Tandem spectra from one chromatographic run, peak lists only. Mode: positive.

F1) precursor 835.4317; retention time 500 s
strong (>30%): 685.4374 686.4401
medium (5-30%): 687.4437

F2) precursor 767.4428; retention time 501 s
strong (>30%): 685.4372 686.4410
medium (5-30%): 102.0907 687.4445

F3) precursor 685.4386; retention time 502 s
strong (>30%): 685.4384

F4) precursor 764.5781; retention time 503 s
strong (>30%): 685.4386 686.4413
medium (5-30%): 102.0904
weak (<5%): 687.4432

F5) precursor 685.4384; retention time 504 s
strong (>30%): 685.4382

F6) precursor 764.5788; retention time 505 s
strong (>30%): 685.4385 686.4425
medium (5-30%): 102.0904
weak (<5%): 687.4453

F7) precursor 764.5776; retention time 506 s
strong (>30%): 685.4377 686.4407
medium (5-30%): 102.0905
weak (<5%): 687.4422

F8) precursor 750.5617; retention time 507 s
strong (>30%): 685.4374 686.4410
medium (5-30%): 88.0720 687.4433

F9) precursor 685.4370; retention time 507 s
strong (>30%): 685.4367

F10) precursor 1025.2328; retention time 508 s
strong (>30%): 541.1172 542.1176
medium (5-30%): 433.0667 467.0961 468.0950 469.0953 507.0894 508.0916 543.1171 544.1141 581.1105 615.1384 616.1370 617.1359
weak (<5%): 509.0872 582.1122

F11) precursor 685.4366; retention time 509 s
strong (>30%): 685.4364

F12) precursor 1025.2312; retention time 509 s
strong (>30%): 541.1171 542.1173 543.1165
medium (5-30%): 433.0688 467.0956 468.0968 469.0932 507.0904 508.0904 509.0897 544.1156 581.1096 582.1090 615.1383 616.1389 617.1360
weak (<5%): 618.1359

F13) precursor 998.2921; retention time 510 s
strong (>30%): 299.0463 355.0584 356.0604 359.0167 371.0911 429.0815
medium (5-30%): 167.0275 223.0424 225.0210 239.0757 284.9947 297.0663 300.0478 301.0464 341.0056 357.0572 360.0170 361.0156 372.0920 373.0772 415.0301 430.0790 431.0804 445.1126 446.1145 447.1093 503.1027
weak (<5%): 224.0426

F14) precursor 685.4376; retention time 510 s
strong (>30%): 685.4374

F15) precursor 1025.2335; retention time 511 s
strong (>30%): 541.1182 542.1185 543.1169
medium (5-30%): 433.0688 467.0958 468.0964 469.0941 507.0910 508.0925 509.0896 544.1154 581.1096 615.1392 616.1403 617.1379
weak (<5%): 582.1133

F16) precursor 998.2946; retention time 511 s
strong (>30%): 299.0471 355.0591 356.0599 359.0184 371.0914 429.0812
medium (5-30%): 167.0282 223.0425 225.0216 239.0753 284.9935 297.0684 300.0484 301.0450 341.0060 357.0572 360.0184 361.0175 372.0921 373.0823 430.0826 431.0794 445.1130 446.1134
weak (<5%): 281.0368 415.0283

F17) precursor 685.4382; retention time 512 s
strong (>30%): 685.4382

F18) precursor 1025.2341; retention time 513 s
strong (>30%): 541.1183 542.1197
medium (5-30%): 433.0697 467.0972 468.0982 469.0938 507.0911 508.0925 509.0918 543.1168 544.1172 581.1107 615.1379 616.1404 617.1360
weak (<5%): 583.1118 618.1411

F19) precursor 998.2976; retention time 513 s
strong (>30%): 299.0476 355.0595 356.0604 359.0179 371.0915 429.0829
medium (5-30%): 73.0035 149.0143 167.0282 223.0428 225.0241 239.0748 284.9943 297.0684 300.0479 301.0438 341.0067 357.0580 360.0198 361.0193 372.0930 373.0798 415.0277 430.0802 431.0806 445.1140 446.1153
weak (<5%): 503.1056

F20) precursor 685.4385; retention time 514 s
strong (>30%): 685.4373

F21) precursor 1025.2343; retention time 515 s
strong (>30%): 541.1183 542.1192 543.1166
medium (5-30%): 433.0708 467.0966 468.0979 469.0962 507.0899 508.0901 509.0892 544.1157 581.1134 615.1387 616.1425 617.1387 689.1636
weak (<5%): 359.0486 582.1122

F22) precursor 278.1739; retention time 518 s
strong (>30%): 91.0149 105.0335 117.0349 191.0602 203.0637 205.0780 218.0886 233.1118
medium (5-30%): 71.9384 84.0403 106.0363 115.0172 118.0380 128.0290 129.0377 141.0401 155.0586 165.0440 178.0528 179.0590 192.0671 193.0775 204.0694 217.0841 219.0909 230.0523 234.1157 278.1755

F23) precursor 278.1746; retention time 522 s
strong (>30%): 91.0146 105.0333 117.0351 129.0360 155.0570 179.0598 191.0608 203.0635 205.0782 218.0882 233.1124 278.1743
medium (5-30%): 84.0387 103.0164 104.9554 106.0362 115.0186 141.0369 178.0527 180.0611 192.0653 193.0782 204.0674 216.0728 217.0780 219.0851 231.1005 234.1140

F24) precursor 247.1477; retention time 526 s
strong (>30%): 124.0531
medium (5-30%): 83.0182 107.0242 125.0548 148.0581 149.0605 165.0850
weak (<5%): 166.9804

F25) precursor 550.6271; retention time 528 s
strong (>30%): 550.6261
weak (<5%): 104.9560 166.9875 186.9699 196.9697 277.1250 298.3307 299.3361 485.0985

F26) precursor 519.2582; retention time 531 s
strong (>30%): 519.2578
medium (5-30%): 516.3904 517.3670
weak (<5%): 104.9568 162.0234 166.9787 172.9518 176.0391 186.9692 196.9684 221.9531 437.1895 517.4376

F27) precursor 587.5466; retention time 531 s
strong (>30%): 587.5461
medium (5-30%): 519.2586 585.5266
weak (<5%): 104.9549 172.9555 176.0385 186.9691 196.9697 207.0782 254.9643 311.2851 318.9071 520.2709 565.9137 585.4269

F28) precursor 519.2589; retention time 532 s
strong (>30%): 519.2582
medium (5-30%): 516.3884 517.3651
weak (<5%): 104.9551 162.0212 196.9695 268.9826 270.1191 437.2026

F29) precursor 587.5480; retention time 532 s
strong (>30%): 587.5480
medium (5-30%): 104.9542 519.2559 585.5306
weak (<5%): 172.9552 176.0371 186.9706 520.2720

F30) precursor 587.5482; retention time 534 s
strong (>30%): 587.5475
medium (5-30%): 104.9547 519.2581 585.5292
weak (<5%): 172.9521 196.9707 520.2610 527.8988 565.9111 585.3908

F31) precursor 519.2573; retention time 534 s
strong (>30%): 519.2575
medium (5-30%): 517.3666
weak (<5%): 71.9386 90.9362 104.9564 176.0389 186.9703 437.1880 516.3918

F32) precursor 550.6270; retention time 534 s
strong (>30%): 550.6254
weak (<5%): 104.9551 186.9713 298.3323 299.0455 385.1749 548.4001

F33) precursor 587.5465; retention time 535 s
strong (>30%): 587.5482
medium (5-30%): 519.2598 520.2647 585.5304
weak (<5%): 104.9553 172.9512 176.0379 186.9703 196.9711 265.1390 316.9110 343.2021 521.2609 584.5132 585.4417

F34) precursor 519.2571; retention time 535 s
strong (>30%): 519.2578
medium (5-30%): 517.3664
weak (<5%): 104.9543 172.9519 176.0381 186.9735 196.9709 343.2082 516.3891 517.2986

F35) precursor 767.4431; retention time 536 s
strong (>30%): 685.4389 686.4385
medium (5-30%): 102.0906 186.9734 196.9673 687.4485 765.4213

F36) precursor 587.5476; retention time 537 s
strong (>30%): 587.5480
medium (5-30%): 519.2598 520.2578 585.5280
weak (<5%): 104.9549 137.0241 166.9811 176.0369 186.9708 196.9662 521.2556 530.8870 561.9108 565.9072 579.9339 584.5211

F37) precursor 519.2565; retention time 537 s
strong (>30%): 519.2574
medium (5-30%): 517.3663
weak (<5%): 64.9313 104.9564 132.9541 175.0068 176.0342 383.0055 516.3846

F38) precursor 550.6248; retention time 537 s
strong (>30%): 550.6263
weak (<5%): 104.9559 186.9704 298.3344 318.9814 355.0610 485.0977

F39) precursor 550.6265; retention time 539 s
strong (>30%): 550.6270
weak (<5%): 90.9356 104.9529 186.9668 196.9686 298.3374 299.3370 485.1127

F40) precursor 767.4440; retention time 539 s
strong (>30%): 685.4373 686.4407
medium (5-30%): 102.0910 104.9557 186.9701 687.4443 765.4242

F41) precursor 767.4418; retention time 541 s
strong (>30%): 685.4387 686.4400
medium (5-30%): 102.0902 186.9714 687.4387
weak (<5%): 765.4247

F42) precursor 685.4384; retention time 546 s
strong (>30%): 685.4384
weak (<5%): 519.2574 520.2609

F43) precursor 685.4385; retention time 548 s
strong (>30%): 685.4384
weak (<5%): 186.9690 196.9695 519.2596 520.2628

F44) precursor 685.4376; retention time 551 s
strong (>30%): 685.4373
weak (<5%): 186.9714 228.9622 519.2579 520.2609 683.4488

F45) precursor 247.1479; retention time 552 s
strong (>30%): 124.0530
medium (5-30%): 107.0246 125.0570 148.0576 165.0861

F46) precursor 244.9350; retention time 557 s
strong (>30%): 124.0532
medium (5-30%): 80.9062 104.9538 107.0244 125.0560 148.0566 165.0844 184.8619
weak (<5%): 82.9033 83.0189

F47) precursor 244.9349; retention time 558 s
strong (>30%): 124.0534
medium (5-30%): 80.9060 83.0190 104.9556 107.0237 148.0567 165.0855
weak (<5%): 125.0553

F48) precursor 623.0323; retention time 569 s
strong (>30%): 477.9849 540.0034 623.0315
medium (5-30%): 228.9629 289.9280 331.9414 351.9484 393.9610 413.9705 415.9648 455.9818 457.9759 475.9894 541.0076 558.0153
weak (<5%): 125.9581 269.9213 287.9301 329.9467 353.9450 373.9567 395.9584 478.9842 559.0181

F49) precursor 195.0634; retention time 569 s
strong (>30%): 132.9260 138.0348 150.9392
medium (5-30%): 70.9133 72.8936 90.9085 110.0346 111.9494 114.9145 123.0091 129.9615 131.9302 139.0366 149.9427 154.0443 168.9523 173.9573 195.0631
weak (<5%): 83.0205 98.0222 109.0055 142.9230 167.9565

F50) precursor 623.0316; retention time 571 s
strong (>30%): 477.9853 540.0034 558.0144 623.0317
medium (5-30%): 289.9277 331.9418 351.9485 393.9624 413.9691 415.9648 455.9817 475.9881 541.0058
weak (<5%): 125.9581 269.9202 291.9240 395.9586 457.9774

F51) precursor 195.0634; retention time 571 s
strong (>30%): 72.8937 132.9260 138.0349 150.9396
medium (5-30%): 70.9140 90.9084 110.0356 111.9493 114.9134 123.0089 129.9616 130.9312 131.9293 142.9232 148.9433 149.9429 155.9450 167.9542 168.9525 173.9585 195.0643
weak (<5%): 108.9223 139.0372

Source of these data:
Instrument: impact HD
Run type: blank
Dataset: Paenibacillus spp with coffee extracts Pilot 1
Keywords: Paenibacillus, Coffee
